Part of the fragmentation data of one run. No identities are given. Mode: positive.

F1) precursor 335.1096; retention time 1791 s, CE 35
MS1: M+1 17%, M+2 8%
136.9355 (999), 173.0007 (220), 137.9550 (210), 317.0843 (174), 316.1230 (59), 299.1229 (48), 190.9795 (42), 155.0139 (40), 318.2396 (37), 289.1360 (35), 180.0363 (25), 307.2518 (23)

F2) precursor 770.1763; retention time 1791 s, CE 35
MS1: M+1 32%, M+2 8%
641.1772 (999), 566.1097 (379), 695.1667 (173), 752.1208 (83), 554.1253 (50), 677.1780 (22), 623.2093 (22)

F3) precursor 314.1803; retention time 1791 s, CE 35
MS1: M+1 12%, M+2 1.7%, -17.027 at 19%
135.0663 (999), 153.0355 (865), 269.0826 (762), 135.9451 (618), 169.9114 (346), 274.2905 (316), 279.2996 (235), 138.9746 (204), 308.2704 (180), 306.0790 (165), 187.9485 (160), 292.1578 (159), 287.1392 (155), 273.2296 (142), 203.1797 (137), 219.2277 (128), 225.2321 (126), 132.9170 (115), 251.2264 (114), 254.9773 (111), 195.0719 (104), 267.1927 (86), 245.0757 (81), 175.0115 (77), 211.8243 (72), 271.1876 (67), 205.1618 (63), 215.2115 (62), 159.1638 (53), 141.8571 (53), 179.2113 (53), 229.1333 (49), 134.1111 (48), 216.2264 (48), 240.0029 (44), 225.9111 (44)

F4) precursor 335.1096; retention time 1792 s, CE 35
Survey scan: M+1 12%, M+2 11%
136.9174 (999), 172.8411 (536), 317.1618 (432), 138.0135 (218), 191.1175 (114), 316.2156 (113), 154.8811 (60), 326.0413 (58), 281.1170 (54), 261.9673 (48), 180.0418 (45), 260.9945 (38), 298.9819 (36), 311.6608 (32), 292.2253 (25), 257.2867 (24), 302.0422 (23), 313.0956 (21)

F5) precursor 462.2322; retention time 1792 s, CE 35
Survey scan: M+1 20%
166.0365 (999), 330.3470 (43), 269.1619 (40), 363.2020 (36), 444.0522 (25), 192.9355 (24), 345.2408 (20)

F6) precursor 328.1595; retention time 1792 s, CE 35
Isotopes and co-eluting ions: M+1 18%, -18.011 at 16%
149.0630 (999), 134.9653 (369), 130.8976 (145), 319.3013 (75), 229.1618 (74), 292.9306 (71), 166.1673 (54), 309.2948 (48), 117.0170 (47), 102.9282 (38), 248.2228 (35), 297.3124 (31), 269.2170 (25), 268.0114 (22)

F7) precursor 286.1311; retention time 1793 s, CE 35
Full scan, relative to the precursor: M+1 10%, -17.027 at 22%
122.0368 (999), 123.9861 (304), 254.1354 (271), 173.0166 (202), 240.2610 (184), 197.2060 (161), 194.1617 (142), 123.0108 (136), 269.2281 (115), 169.0771 (114), 212.0813 (111), 250.8889 (99), 165.0193 (94), 280.1593 (85), 156.0509 (84), 200.0803 (72), 225.1271 (66), 211.0598 (63), 111.0532 (62), 96.9239 (55), 277.2462 (53), 260.2885 (52), 235.1317 (47), 231.1483 (43), 228.0677 (43), 213.7598 (39), 187.1986 (33), 245.2130 (33), 230.0427 (31), 189.1344 (30), 196.1042 (29), 242.1912 (29), 140.0575 (29), 101.0069 (27), 105.0187 (27), 202.1450 (27)

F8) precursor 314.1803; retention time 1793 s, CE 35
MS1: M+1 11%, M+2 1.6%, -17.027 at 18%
297.1505 (999), 297.9879 (698), 153.1852 (239), 135.0318 (232), 135.8754 (177), 286.3381 (163), 291.8379 (121), 220.0005 (118), 273.2022 (115), 287.0623 (105), 283.1667 (80), 305.7566 (77), 271.1387 (70), 274.1320 (63), 252.9891 (59), 255.0197 (58), 256.1805 (57), 229.1104 (51), 257.9949 (45), 137.0104 (42), 177.0908 (42), 280.0986 (39), 244.2045 (39), 148.9541 (39), 117.8828 (36), 142.9402 (33), 169.1174 (33), 235.1285 (32), 279.2001 (28), 212.8677 (26), 230.2064 (25), 159.1687 (23), 254.1655 (22), 202.1232 (22), 233.1228 (22), 257.2157 (22)

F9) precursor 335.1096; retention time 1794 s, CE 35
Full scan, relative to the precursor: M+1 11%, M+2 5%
173.0567 (999), 136.9833 (930), 317.1398 (584), 316.0287 (259), 155.0524 (242), 138.0644 (193), 190.8416 (90), 289.2834 (62), 301.9840 (61), 275.2022 (61), 299.3598 (57), 253.2806 (54), 179.9853 (48), 261.1779 (44), 281.2591 (43), 263.1216 (43), 262.1431 (43), 205.1477 (40), 114.9335 (33), 304.9044 (33), 154.1185 (27), 307.2304 (24)

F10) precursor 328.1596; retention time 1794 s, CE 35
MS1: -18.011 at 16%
148.9722 (999), 134.9542 (238), 131.0350 (85), 319.9293 (35), 282.1434 (35), 296.7514 (34), 229.2242 (33), 102.9108 (30), 319.2863 (26), 306.8033 (24), 268.8316 (21), 295.2956 (20)

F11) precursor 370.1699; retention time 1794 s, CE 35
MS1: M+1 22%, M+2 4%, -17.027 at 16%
354.0994 (999), 294.9496 (975), 354.9395 (280), 336.3677 (101), 337.0840 (85), 210.0543 (69), 296.8557 (63), 363.3196 (60), 192.1306 (48), 165.0709 (45), 115.1019 (42), 252.1701 (41), 240.1110 (41), 326.2372 (40), 288.0719 (37), 293.7485 (35), 329.3527 (29), 328.2662 (28), 239.1136 (28), 327.0562 (27), 118.0488 (27), 190.8723 (26), 153.9380 (26), 333.7546 (25), 196.1535 (24), 165.9144 (22), 164.0448 (22), 193.1403 (22), 291.0795 (21), 364.2781 (21)

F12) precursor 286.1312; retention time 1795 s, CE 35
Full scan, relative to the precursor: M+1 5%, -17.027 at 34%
121.9545 (999), 268.9622 (957), 268.2708 (518), 165.1213 (211), 211.1589 (154), 251.0677 (123), 270.9818 (119), 123.9276 (116), 242.0078 (99), 277.1696 (85), 254.2831 (73), 255.2061 (72), 256.0795 (70), 257.2766 (66), 147.0822 (62), 104.9479 (56), 227.2581 (46), 196.9887 (39), 174.8862 (38), 208.2576 (35), 240.2434 (35), 123.1596 (32), 235.1983 (31), 139.8962 (29), 243.2547 (26), 226.1693 (26), 223.0059 (25), 250.1704 (23), 159.1282 (23), 186.0797 (22), 154.0927 (22)

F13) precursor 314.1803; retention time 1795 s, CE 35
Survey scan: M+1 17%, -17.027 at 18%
297.2788 (999), 152.9954 (241), 298.1935 (171), 287.3357 (123), 286.3298 (118), 134.8729 (106), 279.9591 (103), 269.0040 (89), 255.0661 (71), 253.0739 (59), 143.0534 (58), 185.0607 (57), 273.7979 (51), 135.8648 (46), 226.8712 (37), 208.9880 (35), 175.0500 (33), 248.9910 (32), 300.2074 (30), 242.2337 (28), 257.1258 (27), 217.1756 (26), 258.3228 (24), 138.9902 (20)

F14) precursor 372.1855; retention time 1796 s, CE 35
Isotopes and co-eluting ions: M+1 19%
354.0742 (999), 295.1061 (567), 354.8247 (379), 258.9488 (330), 210.2040 (180), 165.0290 (160), 192.9980 (145), 336.2734 (143), 222.8536 (138), 326.1754 (105), 240.2363 (96), 114.9518 (91), 109.9581 (90), 258.1560 (83), 318.1608 (79), 301.0040 (74), 165.8845 (69), 337.2088 (57), 363.2276 (53), 162.8243 (43), 281.8878 (41), 308.1348 (39), 132.8604 (36), 313.1175 (33), 341.3863 (31), 327.3049 (31), 298.9062 (30), 115.9291 (29), 303.2330 (26), 188.2228 (25), 340.1341 (24), 306.0728 (24), 240.8885 (22), 269.2126 (22), 284.1540 (22)

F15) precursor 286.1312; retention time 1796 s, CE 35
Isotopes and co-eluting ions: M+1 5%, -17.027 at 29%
268.7688 (999), 121.9665 (865), 250.9171 (222), 164.8850 (112), 211.2173 (95), 123.9689 (85), 250.2516 (76), 225.2231 (72), 197.0824 (64), 189.1033 (60), 173.1332 (58), 226.1617 (45), 255.1531 (36), 242.2249 (34), 233.1706 (33), 243.9786 (33), 277.0501 (32), 220.1430 (28), 123.0966 (28), 219.1570 (27), 118.0974 (26), 115.9405 (25), 101.9308 (23), 256.2181 (22), 118.8554 (21), 217.1028 (20)

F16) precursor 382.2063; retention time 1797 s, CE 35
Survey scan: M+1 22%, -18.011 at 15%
364.2765 (999), 220.0569 (799), 167.0286 (598), 346.2268 (404), 311.1309 (287), 328.8278 (263), 202.9915 (102), 347.0215 (100), 322.0233 (83), 184.9194 (82), 336.3968 (82), 293.1795 (80), 323.0001 (73), 310.1099 (70), 319.1413 (68), 189.0415 (68), 365.1914 (63), 372.7217 (62), 345.0888 (57), 292.2455 (47), 355.3851 (42), 253.2230 (40), 277.1976 (39), 330.3797 (25), 282.1758 (24), 373.9178 (24), 337.3059 (24), 195.1609 (23), 191.9601 (23), 136.1519 (22), 120.9475 (22), 320.2500 (20)

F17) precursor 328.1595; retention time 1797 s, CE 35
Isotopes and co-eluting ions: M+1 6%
148.8836 (999), 310.7182 (799), 309.7543 (239), 134.8957 (187), 131.0176 (142), 269.2669 (77), 229.1306 (61), 275.0399 (37), 102.9010 (27), 292.2782 (24), 297.0271 (24), 216.1476 (22), 168.1148 (21)

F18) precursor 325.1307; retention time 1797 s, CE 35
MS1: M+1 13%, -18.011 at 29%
268.1275 (999), 269.1907 (389), 212.1105 (36)

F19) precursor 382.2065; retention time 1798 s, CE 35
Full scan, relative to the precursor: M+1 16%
166.9824 (999), 364.1549 (956), 220.1330 (838), 184.8858 (186), 364.7732 (182), 310.8658 (178), 149.0674 (125), 345.7821 (98), 202.9603 (70), 234.0794 (69), 373.8680 (67), 323.0233 (65), 319.2391 (62), 329.3440 (60), 322.1607 (55), 373.2444 (53), 286.2031 (53), 139.0053 (50), 318.3156 (45), 336.0995 (45), 259.2267 (44), 262.9275 (42), 190.8190 (39), 208.9219 (37), 341.0621 (36), 178.1051 (35), 186.8643 (35), 365.4423 (34), 241.9255 (33), 168.0229 (32), 213.1253 (26), 235.1452 (25), 375.3561 (23), 362.1488 (23), 201.1180 (22), 355.0172 (20)

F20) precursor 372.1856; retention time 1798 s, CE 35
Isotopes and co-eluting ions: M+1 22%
294.7811 (999), 354.1461 (971), 165.0810 (631), 354.9412 (458), 222.8286 (222), 336.8953 (128), 342.7089 (68), 363.0493 (67), 348.7381 (63), 352.9689 (63), 109.9618 (60), 210.1950 (50), 166.0710 (47), 268.9485 (46), 133.0027 (43), 357.0703 (40), 114.9382 (39), 299.2720 (39), 239.9198 (37), 336.2006 (35), 328.3549 (32), 178.8940 (32), 318.3658 (32), 275.8347 (31), 150.1288 (30), 207.2153 (30), 352.0402 (29), 256.2717 (28), 301.2809 (27), 206.1685 (27), 291.0561 (25), 144.9389 (25), 290.0809 (25), 314.0161 (25), 163.1196 (24), 343.3977 (24)

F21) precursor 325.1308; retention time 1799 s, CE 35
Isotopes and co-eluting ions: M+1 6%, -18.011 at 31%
268.1129 (999), 269.1580 (419), 307.0218 (41), 212.0975 (24)

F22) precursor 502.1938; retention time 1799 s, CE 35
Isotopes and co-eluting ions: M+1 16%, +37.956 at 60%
340.1620 (999), 195.1116 (46), 484.2485 (33), 146.0364 (30)

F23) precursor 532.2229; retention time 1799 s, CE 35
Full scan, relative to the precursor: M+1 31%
335.0133 (999), 514.1694 (536), 316.9542 (495), 298.9799 (432), 370.0624 (301), 488.2842 (251), 496.0660 (191), 499.7751 (191), 497.2341 (185), 172.9373 (154), 333.9742 (144), 515.1924 (124), 281.0250 (103), 233.2244 (97), 384.2277 (89), 501.8435 (79), 328.2098 (77), 397.9025 (74), 304.9360 (67), 165.9388 (61), 399.3706 (61), 486.2460 (60), 360.3173 (60), 513.4567 (59), 459.3562 (53), 204.9711 (53), 483.2416 (51), 365.1417 (49), 284.0820 (48), 424.6827 (45), 451.1136 (44), 414.1539 (41), 187.1050 (41), 457.1472 (34), 443.1227 (33), 466.8185 (31)

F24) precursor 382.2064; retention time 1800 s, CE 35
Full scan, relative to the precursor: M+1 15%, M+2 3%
167.0533 (999), 364.3765 (709), 328.7231 (405), 311.1410 (285), 220.0867 (244), 202.8607 (135), 363.6746 (128), 138.9067 (73), 345.3497 (72), 194.8761 (66), 234.0846 (51), 293.1205 (50), 121.1644 (44), 336.1410 (43), 327.7154 (40), 261.1575 (39), 308.1343 (37), 355.6518 (35), 316.2549 (34), 235.1026 (32), 365.2150 (31), 329.4016 (29), 291.8985 (29), 352.7485 (28), 349.8406 (27), 153.1041 (27), 119.9453 (25), 158.8203 (24), 323.1468 (23), 321.0348 (23), 117.0021 (21)

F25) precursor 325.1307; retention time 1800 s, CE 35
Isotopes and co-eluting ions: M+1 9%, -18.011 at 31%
268.1395 (999), 269.1970 (410), 212.1308 (31), 307.2173 (24)

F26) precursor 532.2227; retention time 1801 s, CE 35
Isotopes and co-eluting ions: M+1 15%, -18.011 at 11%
352.9387 (999), 334.8623 (755), 514.2665 (615), 488.2419 (240), 352.1291 (215), 281.1691 (199), 317.0197 (172), 496.3478 (164), 299.0251 (156), 304.9772 (107), 370.2569 (91), 172.9012 (74), 167.0426 (73), 165.8442 (71), 459.2579 (71), 427.2300 (71), 522.7775 (64), 356.3956 (63), 513.5684 (63), 515.0423 (60), 497.1140 (56), 414.2880 (53), 433.6853 (52), 252.8219 (52), 355.2932 (44), 354.2178 (42), 384.8779 (40), 460.8235 (38), 186.9142 (37), 348.9125 (35), 248.2361 (33), 162.1289 (31), 308.2469 (30), 206.0214 (30), 199.1204 (30), 442.2305 (29)

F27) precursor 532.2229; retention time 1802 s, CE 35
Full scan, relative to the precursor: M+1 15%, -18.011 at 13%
352.7857 (999), 334.9449 (463), 514.2911 (301), 316.8801 (249), 299.0759 (181), 488.3694 (93), 513.4635 (78), 459.4276 (74), 515.0381 (70), 165.9339 (66), 413.9111 (59), 305.3338 (56), 280.9141 (49), 473.2780 (48), 403.1317 (46), 333.7498 (40), 346.1715 (40), 399.0679 (38), 395.2825 (35), 496.5587 (34), 497.3105 (29), 426.8671 (29), 521.6268 (28), 330.2581 (27), 486.0992 (26), 391.2780 (24), 384.9568 (24), 413.2296 (23), 233.0594 (23), 415.4236 (21), 385.7109 (20), 167.9712 (20)

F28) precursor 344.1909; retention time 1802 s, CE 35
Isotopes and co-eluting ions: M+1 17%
164.9655 (999), 326.6621 (303), 102.9707 (38), 116.0134 (23)

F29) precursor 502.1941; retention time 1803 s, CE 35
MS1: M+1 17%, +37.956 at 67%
340.1439 (999), 195.1440 (41), 145.9192 (30), 484.2130 (29)

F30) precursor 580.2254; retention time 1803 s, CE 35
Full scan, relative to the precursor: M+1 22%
239.1610 (999), 562.3388 (783), 544.6692 (655), 563.0983 (541), 536.6741 (390), 513.8297 (278), 561.2216 (259), 378.1562 (244), 448.0284 (239), 418.1316 (186), 563.8874 (186), 400.7769 (181), 534.2201 (158), 507.8110 (149), 527.0839 (133), 570.1249 (123), 535.3312 (112), 547.1406 (111), 461.2286 (111), 571.4485 (109), 202.7605 (106), 549.4296 (89), 459.1719 (86), 463.7234 (86), 314.3483 (73), 233.1148 (71), 254.2396 (66), 474.0856 (66), 451.0646 (65), 292.1653 (59), 545.4718 (59), 444.0119 (56), 516.6688 (52), 430.6741 (52), 332.2552 (52), 376.7941 (50)

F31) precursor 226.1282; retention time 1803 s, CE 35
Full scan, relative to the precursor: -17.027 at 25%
209.0376 (999), 208.1420 (146), 167.0187 (47), 149.0049 (34), 194.1785 (32), 190.1871 (28), 149.9456 (27)

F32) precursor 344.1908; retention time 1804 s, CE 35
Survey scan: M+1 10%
164.9848 (999), 326.6564 (323), 102.9891 (38)

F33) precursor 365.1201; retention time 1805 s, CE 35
347.1338 (999), 202.0738 (114), 203.1342 (74), 319.2037 (68), 321.0967 (63), 189.1399 (36), 247.2196 (28), 345.9598 (22), 185.0167 (21), 291.0303 (21)

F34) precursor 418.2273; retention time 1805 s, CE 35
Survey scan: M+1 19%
239.1765 (999), 400.7621 (126)

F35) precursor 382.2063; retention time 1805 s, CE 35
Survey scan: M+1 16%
364.8599 (999), 252.2217 (671), 365.9500 (230), 329.8587 (129), 339.3761 (117), 328.8701 (115), 347.4175 (103), 179.1910 (101), 313.2349 (92), 293.1218 (81), 323.0208 (79), 317.1533 (77), 206.1177 (74), 346.6685 (71), 121.1567 (66), 221.2423 (66), 321.2583 (65), 281.0308 (64), 333.3025 (64), 355.1956 (60), 184.8824 (60), 220.1018 (51), 338.2925 (50), 272.2343 (47), 202.9445 (46), 341.8408 (44), 335.3251 (40), 253.9164 (39), 229.0223 (38), 261.9896 (37), 319.2045 (37), 151.0195 (31), 247.9196 (27), 110.1049 (27), 188.2360 (27), 225.9737 (27)

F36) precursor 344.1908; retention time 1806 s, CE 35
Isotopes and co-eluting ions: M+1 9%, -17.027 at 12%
164.9910 (999), 326.7734 (290), 103.0211 (31)

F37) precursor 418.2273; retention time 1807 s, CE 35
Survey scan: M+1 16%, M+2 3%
239.0963 (999), 400.9206 (118)

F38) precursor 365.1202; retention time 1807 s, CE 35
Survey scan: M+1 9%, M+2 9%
347.1630 (999), 319.1362 (111), 202.1549 (93), 203.1760 (91), 189.2323 (61), 320.8674 (49), 243.1086 (45), 329.1121 (44), 356.2463 (44), 337.2560 (41), 247.2036 (38), 291.0433 (35), 185.1190 (34), 128.8944 (31), 225.1151 (28), 287.1181 (26), 343.9581 (26), 300.0156 (24), 322.3459 (24), 328.1877 (23), 279.0746 (22), 326.2059 (22)

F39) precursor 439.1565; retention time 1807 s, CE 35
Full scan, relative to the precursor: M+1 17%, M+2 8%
277.1356 (999), 421.3535 (600), 394.2396 (250), 395.1397 (232), 276.2028 (220), 430.2278 (163), 268.0243 (129), 427.8676 (121), 251.1266 (114), 422.2386 (111), 145.1514 (105), 373.3999 (97), 377.0988 (93), 309.2172 (91), 319.3089 (75), 237.1234 (66), 401.8780 (59), 378.3780 (52), 321.2683 (51), 386.2979 (46), 349.3895 (46), 290.9488 (44), 318.1531 (42), 353.2837 (41), 328.2043 (39), 319.9459 (37), 274.2250 (35), 392.1286 (35), 379.2873 (35), 283.1759 (31), 393.1242 (30), 289.3530 (28), 260.2122 (26), 248.1934 (24), 306.1144 (24), 402.9361 (24)

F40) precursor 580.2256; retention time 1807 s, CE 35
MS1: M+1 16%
544.7960 (999), 239.2485 (652), 448.2696 (429), 562.4537 (358), 563.2361 (200), 401.1137 (185), 414.9982 (161), 417.8999 (155), 224.2062 (115), 253.3192 (102), 399.8879 (82), 534.4202 (71), 382.8185 (69), 396.9491 (69), 432.2019 (69), 317.9882 (61), 450.1019 (59), 570.9564 (58), 520.5674 (57), 332.0505 (56), 518.1372 (48), 245.2273 (48), 329.0953 (46), 475.3610 (46), 459.9447 (43), 504.9729 (41), 360.0878 (38), 561.2700 (38), 491.3083 (36), 233.7554 (33), 350.2618 (31), 252.0013 (28), 410.3446 (28), 393.4321 (28)

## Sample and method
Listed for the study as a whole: Petroselinum crispum, blank sample
Mass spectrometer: LTQ-FT (Thermo Fisher Scientific)
Sample: cultivar: Paramount; tissue: shoot; treatment: greenhouse grown; organism: Petroselinum crispum
Dataset: LC-MS analysis of parsley
